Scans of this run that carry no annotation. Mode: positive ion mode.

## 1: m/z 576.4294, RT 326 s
peak_list <- data.frame(MZ = c(560.365, 559.393, 557.808, 557.362, 545.535, 543.316, 533.656, 531.461, 525.336, 513.131, 508.161, 503.305, 502.957, 501.962, 496.179, 496.099, 469.248, 455.193, 441.144, 439.135, 387.214, 385.173, 383.156, 377.653, 371.161, 333.080, 287.164, 284.120, 283.222, 242.056, 234.198, 233.185, 206.156, 177.110, 165.091, 85.052),
  intensity = c(36, 37, 71, 53, 64, 52, 64, 66, 63, 82, 63, 49, 60, 63, 64, 53, 56, 60, 49, 45, 64, 79, 47, 89, 48, 53, 48, 49, 53, 66, 55, 100, 56, 67, 66, 73))

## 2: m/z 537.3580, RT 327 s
peak_list <- data.frame(MZ = c(535.183, 534.241, 526.783, 513.121, 511.333, 504.235, 501.891, 496.942, 495.337, 462.103, 458.191, 453.873, 430.522, 427.283, 425.217, 412.163, 383.151, 371.184, 368.773, 359.074, 313.836, 299.091, 287.148, 267.076, 263.267, 259.140, 259.115, 247.091, 205.129, 199.096, 197.011, 186.090, 171.060, 170.090, 141.061, 111.041),
  intensity = c(73, 57, 52, 50, 49, 64, 58, 52, 61, 51, 56, 48, 50, 47, 79, 64, 47, 60, 51, 51, 52, 54, 62, 50, 48, 50, 54, 48, 54, 72, 47, 96, 83, 54, 100, 47))

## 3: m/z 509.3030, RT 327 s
peak_list <- data.frame(MZ = c(507.282, 492.710, 491.307, 486.129, 483.259, 481.900, 476.277, 469.177, 466.152, 465.211, 464.152, 464.045, 461.194, 460.221, 459.158, 456.225, 448.653, 442.184, 428.196, 424.171, 423.163, 421.209, 419.191, 399.273, 372.205, 371.177, 327.032, 278.138, 275.721, 247.100, 233.073, 221.077, 192.104, 185.014, 168.058, 109.097),
  intensity = c(70, 68, 63, 73, 62, 77, 82, 67, 62, 67, 63, 62, 63, 65, 68, 82, 67, 75, 73, 62, 68, 63, 77, 70, 82, 97, 72, 70, 63, 70, 68, 75, 75, 70, 100, 60))

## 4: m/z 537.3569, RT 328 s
peak_list <- data.frame(MZ = c(535.842, 532.219, 531.133, 524.270, 523.400, 517.250, 515.152, 513.260, 506.709, 503.343, 497.231, 489.285, 488.132, 485.345, 460.729, 442.387, 442.190, 426.773, 425.216, 419.186, 401.168, 385.029, 384.697, 377.259, 366.145, 336.259, 336.047, 319.150, 301.142, 265.064, 263.230, 259.111, 228.136, 194.165, 189.050, 185.095),
  intensity = c(100, 53, 54, 60, 52, 53, 59, 69, 75, 51, 62, 59, 67, 52, 56, 58, 65, 52, 51, 51, 65, 56, 70, 58, 77, 57, 52, 54, 59, 53, 96, 54, 49, 65, 54, 49))

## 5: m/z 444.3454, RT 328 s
peak_list <- data.frame(MZ = c(442.200, 437.193, 429.309, 428.311, 427.378, 427.304, 425.209, 425.181, 424.185, 419.179, 412.676, 407.318, 404.315, 403.655, 402.174, 401.165, 386.182, 383.155, 365.141, 360.675, 321.248, 317.187, 316.182, 315.180, 277.973, 277.218, 240.986, 239.075, 234.190, 233.193, 227.127, 177.109, 147.077, 122.070, 121.064, 117.067),
  intensity = c(7, 13, 11, 47, 6, 100, 8, 7, 10, 45, 9, 7, 9, 6, 9, 26, 6, 22, 36, 6, 6, 11, 27, 79, 6, 8, 6, 7, 6, 20, 6, 15, 10, 7, 11, 6))

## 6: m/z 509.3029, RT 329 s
peak_list <- data.frame(MZ = c(507.296, 506.266, 493.780, 472.247, 467.141, 465.240, 465.145, 463.309, 461.268, 460.208, 460.161, 450.789, 445.183, 439.145, 425.168, 420.209, 420.181, 406.058, 398.197, 397.113, 380.121, 377.271, 371.164, 357.162, 353.276, 337.048, 325.164, 291.093, 281.033, 279.191, 270.941, 255.142, 251.080, 233.070, 196.013, 194.079),
  intensity = c(100, 46, 43, 48, 37, 83, 40, 52, 42, 53, 37, 40, 44, 78, 40, 36, 37, 40, 43, 35, 38, 40, 78, 42, 37, 38, 42, 56, 43, 36, 35, 39, 47, 35, 47, 39))

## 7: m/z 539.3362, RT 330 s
peak_list <- data.frame(MZ = c(537.339, 526.688, 518.999, 515.297, 507.655, 498.995, 483.234, 471.340, 469.174, 468.274, 465.144, 464.762, 458.763, 443.149, 439.112, 424.221, 408.170, 401.129, 383.153, 375.187, 372.160, 371.308, 371.162, 335.654, 333.165, 330.971, 283.280, 271.017, 267.074, 243.110, 225.113, 215.091, 205.124, 156.068, 152.042, 112.029),
  intensity = c(100, 6, 5, 4, 6, 4, 4, 5, 4, 5, 5, 5, 7, 4, 5, 4, 4, 5, 11, 4, 4, 4, 5, 5, 5, 4, 6, 5, 4, 5, 4, 6, 5, 4, 4, 4))

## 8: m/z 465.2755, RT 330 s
peak_list <- data.frame(MZ = c(462.273, 458.166, 443.845, 443.199, 442.186, 440.201, 440.162, 440.122, 437.192, 429.141, 424.182, 422.662, 422.204, 420.172, 419.173, 413.239, 413.182, 412.152, 406.367, 405.256, 402.665, 401.168, 399.127, 383.154, 366.149, 365.149, 351.184, 323.688, 321.019, 294.000, 281.144, 267.201, 244.132, 210.072, 201.029, 150.056),
  intensity = c(15, 17, 17, 22, 50, 15, 15, 15, 24, 16, 22, 17, 15, 32, 100, 15, 17, 20, 14, 14, 15, 60, 19, 49, 21, 40, 18, 18, 15, 18, 14, 16, 15, 16, 17, 15))

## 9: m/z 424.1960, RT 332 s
peak_list <- data.frame(MZ = c(422.238, 421.232, 421.181, 420.180, 419.174, 409.268, 405.216, 403.675, 402.169, 401.166, 390.296, 385.924, 385.162, 385.033, 384.151, 383.150, 367.657, 365.142, 321.238, 315.180, 299.360, 277.216, 236.880, 233.186, 233.067, 231.966, 227.126, 209.116, 188.080, 177.111, 166.126, 165.090, 152.107, 133.085, 121.065, 120.988),
  intensity = c(12, 16, 7, 5, 14, 5, 5, 5, 7, 19, 6, 5, 6, 6, 6, 6, 5, 12, 7, 100, 6, 10, 5, 12, 5, 5, 6, 6, 11, 7, 5, 15, 8, 7, 6, 5))

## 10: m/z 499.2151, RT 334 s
peak_list <- data.frame(MZ = c(497.336, 497.203, 496.321, 496.259, 496.199, 495.060, 493.189, 480.178, 478.918, 473.109, 470.201, 458.103, 456.235, 443.175, 439.204, 434.217, 433.203, 424.254, 419.162, 409.180, 407.660, 392.661, 383.150, 368.144, 365.148, 341.182, 322.083, 319.214, 312.903, 240.082, 232.127, 232.078, 228.109, 147.044, 140.141, 137.056),
  intensity = c(4, 63, 7, 5, 100, 4, 4, 4, 4, 5, 5, 5, 4, 5, 5, 4, 4, 4, 4, 4, 4, 5, 6, 4, 5, 5, 4, 8, 5, 5, 4, 4, 5, 5, 5, 4))

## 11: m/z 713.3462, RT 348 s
peak_list <- data.frame(MZ = c(711.323, 710.372, 699.366, 695.341, 683.357, 680.372, 673.720, 669.285, 666.200, 654.297, 622.796, 617.232, 603.110, 579.934, 575.117, 507.134, 501.129, 494.200, 439.157, 434.271, 412.183, 406.176, 405.176, 392.854, 387.135, 385.182, 373.158, 372.161, 371.161, 362.931, 346.231, 323.175, 285.248, 274.175, 201.000, 163.123),
  intensity = c(8, 9, 7, 9, 8, 7, 7, 7, 7, 7, 9, 7, 8, 7, 13, 20, 9, 7, 8, 8, 8, 7, 9, 7, 14, 21, 10, 23, 100, 7, 7, 7, 7, 8, 7, 7))

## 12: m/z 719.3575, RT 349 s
peak_list <- data.frame(MZ = c(715.387, 715.349, 697.394, 686.387, 681.817, 647.453, 624.093, 478.817, 412.207, 400.284, 389.173, 383.153, 373.177, 372.165, 371.209, 371.163, 344.116, 323.133, 301.172, 298.073, 291.194, 270.185),
  intensity = c(6, 7, 9, 7, 8, 7, 7, 6, 7, 8, 16, 6, 6, 33, 6, 100, 7, 7, 10, 10, 7, 8))

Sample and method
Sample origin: Cyanobacteria
Acquired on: maXis
Study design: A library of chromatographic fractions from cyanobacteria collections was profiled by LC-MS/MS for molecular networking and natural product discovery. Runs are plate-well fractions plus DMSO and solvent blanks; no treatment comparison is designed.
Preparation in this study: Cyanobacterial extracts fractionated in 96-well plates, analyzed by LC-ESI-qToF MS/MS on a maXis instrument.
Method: LC-ESI-qToF MS/MS, maXis
Dataset: Cyanobacteria
